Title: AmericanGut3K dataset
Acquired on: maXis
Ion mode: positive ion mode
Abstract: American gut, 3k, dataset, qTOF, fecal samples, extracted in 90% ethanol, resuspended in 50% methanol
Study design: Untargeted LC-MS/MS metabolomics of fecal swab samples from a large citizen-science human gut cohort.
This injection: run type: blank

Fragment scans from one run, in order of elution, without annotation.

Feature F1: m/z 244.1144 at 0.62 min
125.9967:96 139.0339:123 159.0988:67 189.0604:76 201.9962:73 213.0565:114 244.1135:999

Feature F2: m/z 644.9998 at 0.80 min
282.9972:547 351.8065:571 370.8271:452 442.7067:856 455.1984:476 472.8445:476 509.1128:523 542.4401:381 568.7105:856 615.2319:880 626.4784:999

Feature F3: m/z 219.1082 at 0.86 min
130.9321:611 145.0135:550 176.9849:754 213.9731:856 217.1031:999

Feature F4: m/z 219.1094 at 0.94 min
119.0786:192 144.9254:256 161.0100:176 177.0029:160 178.9400:168 196.9292:176 217.1016:544 219.1101:999

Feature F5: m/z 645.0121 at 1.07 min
83.0048:255 217.0371:245 244.9677:457 354.9238:393 441.2804:361 460.7935:436 504.0758:489 552.1735:308 567.2314:298 569.9694:245 593.3873:287 607.4515:383 608.7880:266 645.0195:999

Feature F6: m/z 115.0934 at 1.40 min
75.0224:756 79.0507:999 90.9461:783

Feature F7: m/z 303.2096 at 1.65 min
83.0112:277 102.0890:999 123.1118:578 137.9624:337 180.9401:325 183.0094:325 227.1498:205 229.9168:397 241.1369:397 245.1920:301 260.0081:397 299.0699:505

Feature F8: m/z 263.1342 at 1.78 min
201.0065:28 205.0483:38 220.9946:34 222.0616:46 236.8700:51 244.1667:37 258.9206:45 259.0164:28 261.1304:999 263.1354:264

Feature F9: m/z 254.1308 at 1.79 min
87.0430:72 89.0580:266 103.0369:278 104.0378:32 121.0837:102 131.0671:178 133.0844:423 177.1116:67 195.1175:39 207.1243:259 208.1260:76 219.2100:30 235.1181:148 239.1487:999

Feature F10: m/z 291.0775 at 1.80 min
85.0283:62 115.0057:130 163.0277:62 177.0956:72 187.0268:60 195.0457:60 220.9053:60 221.0677:70 247.0456:57 267.0964:42 268.8925:62 269.0896:50 289.0895:999 291.0742:354

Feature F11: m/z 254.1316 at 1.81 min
87.0415:79 89.0576:697 103.0375:450 119.0655:61 121.0848:198 131.0671:202 132.0778:69 133.0848:451 147.0642:133 151.0971:65 177.1109:123 207.1209:541 235.1206:135 239.1475:999

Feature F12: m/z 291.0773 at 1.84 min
146.0181:54 160.0403:76 162.9214:59 183.0150:87 189.0439:63 207.0577:50 221.0652:78 231.0823:230 239.0952:69 246.9827:63 247.0871:52 265.0740:74 289.0899:999 291.0789:236

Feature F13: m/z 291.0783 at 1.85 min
154.9955:80 195.0541:97 196.9396:66 207.0508:83 221.9604:92 227.1989:66 231.0822:57 232.9307:89 235.0837:80 239.0212:69 266.9174:80 277.9736:163 289.0884:999 291.0801:341

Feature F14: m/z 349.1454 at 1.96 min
83.0195:104 84.9446:86 146.0545:86 221.1800:98 227.1998:122 233.8937:80 237.0109:148 270.0038:89 275.1102:130 297.0280:119 308.9659:95 316.8831:95 347.2220:125 349.1502:999

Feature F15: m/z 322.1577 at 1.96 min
98.9727:50 171.1341:41 173.1016:36 225.0490:38 234.1248:45 245.0905:48 274.9160:36 278.8979:39 302.9290:31 303.1414:999 304.1458:149 317.1031:39 322.1589:214

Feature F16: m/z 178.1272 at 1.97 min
90.9763:169 102.0437:177 119.0503:999 130.9981:154 160.0734:215 168.0205:300

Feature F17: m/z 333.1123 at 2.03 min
80.0600:145 149.0533:115 157.0177:83 195.0931:68 211.1331:80 227.2029:180 233.9935:89 266.9961:109 277.0744:109 289.0961:80 308.8935:71 311.8798:68 327.9156:160 333.1138:999

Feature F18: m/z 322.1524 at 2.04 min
81.0684:62 104.0418:62 174.0075:33 185.1303:43 216.0060:83 224.0767:56 227.0295:48 263.0898:41 277.0901:70 294.9225:52 302.1583:50 303.1390:999 304.1432:52 322.1521:178

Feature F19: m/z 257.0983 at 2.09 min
89.0383:61 122.0535:33 147.0469:35 158.9271:40 207.9523:48 214.9041:23 232.8624:44 243.9466:33 248.8688:40 251.9495:29 253.9287:33 257.0997:999

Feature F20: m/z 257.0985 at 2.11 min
86.0586:35 125.1248:34 157.0965:39 173.0234:32 177.1139:48 177.9381:54 192.9446:32 214.9182:48 239.1562:127 240.1323:50 247.0854:32 247.8904:34 250.9335:31 257.0987:999

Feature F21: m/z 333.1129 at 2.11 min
133.0949:60 149.0588:110 150.0454:52 209.9380:60 267.0270:82 275.1082:80 276.9009:75 286.3307:52 288.6951:70 304.8996:72 313.8090:67 314.8805:75 331.2251:75 333.1144:999

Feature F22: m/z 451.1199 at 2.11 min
135.0178:56 154.0527:68 208.8407:52 227.0634:51 238.0760:54 263.0750:54 264.9280:54 276.0719:51 292.9623:56 331.1705:109 337.1964:72 356.7994:58 410.3379:54 451.1230:999

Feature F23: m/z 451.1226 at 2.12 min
135.0026:49 217.9373:52 239.0842:71 244.9223:112 260.9825:52 283.1143:52 328.7990:51 330.9377:51 331.1774:89 365.9800:54 369.1908:63 381.3399:63 432.1431:51 451.1223:999

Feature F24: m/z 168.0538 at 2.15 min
84.9584:205 102.9702:51 125.9866:48 126.9846:55 135.0496:77 136.0416:62 139.0515:205 143.9941:172 144.9594:53 146.0260:75 148.0515:180 155.0474:90 168.0525:999

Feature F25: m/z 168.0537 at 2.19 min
84.9594:318 86.9715:61 114.9715:97 117.0254:86 126.0449:178 133.0370:109 135.0504:102 139.0539:165 143.9952:104 146.0367:76 159.0230:56 161.9388:89 162.0021:61 168.0526:999

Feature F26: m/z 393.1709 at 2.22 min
84.0529:72 113.1333:78 131.9690:97 172.9912:137 173.0734:91 295.1201:94 314.2166:91 349.9699:112 365.2386:72 366.1909:106 369.8783:75 388.0413:91 391.1145:75 393.1700:999

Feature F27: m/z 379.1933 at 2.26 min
99.9893:89 194.9485:70 241.1416:72 285.0163:78 346.4138:78 352.9292:86 353.2346:67 355.8763:94 355.9781:110 356.0089:78 362.1497:83 368.8390:124 377.1916:72 379.1929:999

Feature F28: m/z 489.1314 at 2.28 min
214.9153:130 233.0680:335 251.0857:124 277.0896:107 350.0134:114 393.2081:999 394.2215:231 407.1952:143 409.1665:355 425.2201:101 431.0295:117 457.0381:137 487.1666:140 489.1264:954

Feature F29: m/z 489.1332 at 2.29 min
189.0425:185 233.0697:163 251.0790:138 252.0793:140 349.1909:93 393.2113:999 394.2177:152 409.1700:356 411.0952:109 423.2074:210 456.5076:143 486.3655:146 487.1836:140 489.1350:923

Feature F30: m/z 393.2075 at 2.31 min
107.0857:124 220.9799:71 238.9271:87 251.8498:80 261.9383:74 287.2754:84 320.8240:155 323.9937:96 358.8783:68 369.0030:77 373.8332:90 391.1133:74 391.1675:96 393.2083:999
